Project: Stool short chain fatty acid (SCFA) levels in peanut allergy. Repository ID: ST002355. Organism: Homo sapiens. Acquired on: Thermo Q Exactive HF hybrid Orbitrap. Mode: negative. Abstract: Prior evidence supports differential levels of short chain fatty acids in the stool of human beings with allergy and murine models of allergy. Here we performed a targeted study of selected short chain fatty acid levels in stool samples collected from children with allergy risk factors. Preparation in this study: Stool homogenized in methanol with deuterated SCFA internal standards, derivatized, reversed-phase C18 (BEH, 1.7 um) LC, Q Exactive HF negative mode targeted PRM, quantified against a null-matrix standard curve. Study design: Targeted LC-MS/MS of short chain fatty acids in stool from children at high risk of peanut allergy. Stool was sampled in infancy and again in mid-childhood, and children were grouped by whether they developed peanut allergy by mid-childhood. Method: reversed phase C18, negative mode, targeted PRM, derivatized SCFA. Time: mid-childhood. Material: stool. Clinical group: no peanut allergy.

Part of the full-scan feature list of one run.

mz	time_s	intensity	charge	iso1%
455.097	530	2.3e4	1	25
235.990	531	1.5e4	-	-
182.921	531	1.9e4	-	-
164.928	531	1.3e4	-	-
168.002	531	1.2e4	-	-
472.159	531	1.2e4	-	-
369.947	531	7.6e3	-	-
363.889	532	5.7e3	-	-
435.895	532	4.9e3	-	-
174.914	532	2.0e4	-	-
235.861	532	1.3e4	-	-
207.878	532	5.7e3	-	-
380.923	532	4.9e3	-	-
339.911	533	7.7e3	-	-
182.921	533	2.1e4	-	-
160.892	533	5.1e3	-	-
261.914	533	4.9e3	-	-
199.899	533	1.1e4	-	-
392.870	533	6.0e3	-	-
322.141	534	1.2e4	-	-
184.918	534	9.9e3	-	-
405.877	534	9.5e3	-	-
265.911	534	6.9e3	-	-
272.945	534	6.4e3	-	-
264.910	534	4.7e3	-	-
235.863	535	1.4e4	-	-
261.893	535	9.3e3	-	-
255.922	535	7.1e3	-	-
377.219	535	6.7e3	-	-
174.887	535	6.1e3	-	-
168.906	535	4.7e3	-	-
420.842	535	2.8e4	-	-
174.915	535	2.0e4	-	-
180.930	535	8.8e3	-	-
242.878	535	4.9e3	-	-
401.883	535	4.9e3	-	-
418.847	535	4.7e3	-	-
378.131	535	6.6e3	-	-
363.876	535	5.2e3	-	-
181.973	535	2.8e4	-	-
294.986	535	1.0e4	-	-
227.129	535	5.3e3	-	-
192.971	536	5.0e3	-	-
219.931	536	7.6e3	-	-
276.923	536	5.5e3	-	-
226.901	536	5.3e3	-	-
289.891	536	5.3e3	-	-
187.941	536	1.4e4	-	-
469.110	536	1.2e4	-	-
439.096	536	9.9e3	-	-
377.844	536	5.8e3	-	-
443.097	536	5.1e3	-	-
395.909	537	1.3e4	-	-
159.102	537	1.2e4	-	-
210.937	537	8.0e3	-	-
420.860	537	6.2e3	-	-
324.173	537	6.1e3	-	-
402.119	537	5.4e3	-	-
188.907	537	5.0e3	-	-
254.942	537	4.8e3	-	-
177.952	537	5.3e3	-	-
314.875	537	5.2e3	-	-
495.847	537	9.2e3	-	-
332.126	537	6.0e3	-	-
339.912	537	9.0e3	-	-
447.910	537	6.9e3	-	-
415.867	537	6.3e3	-	-
239.015	537	5.9e3	-	-
318.875	537	5.2e3	-	-
240.903	537	4.8e3	-	-
305.099	538	9.0e3	-	-
281.003	538	8.3e3	-	-
162.893	538	7.2e3	-	-
237.111	538	2.7e4	-	-
174.913	538	1.2e4	-	-
351.901	538	7.6e3	-	-
168.920	538	5.2e3	-	-
213.113	538	4.8e3	-	-
287.913	539	5.1e3	-	-
301.031	539	4.8e3	-	-
290.874	539	4.7e3	-	-
365.890	539	7.0e3	-	-
235.995	539	5.8e3	-	-
190.888	539	5.1e3	-	-
297.993	539	9.2e3	-	-
183.927	539	4.7e3	-	-
367.159	540	8.6e3	-	-
263.890	540	7.8e3	-	-
326.855	540	7.0e3	-	-
443.832	540	5.1e3	-	-
354.896	540	5.2e3	-	-
199.097	540	5.0e3	-	-
267.848	540	9.0e3	-	-
283.947	540	7.7e3	-	-
457.112	540	6.3e3	-	-
169.086	540	5.4e3	-	-
317.893	540	5.1e3	-	-
169.050	540	4.7e3	-	-
210.930	541	5.8e3	-	-
298.875	541	5.7e3	-	-
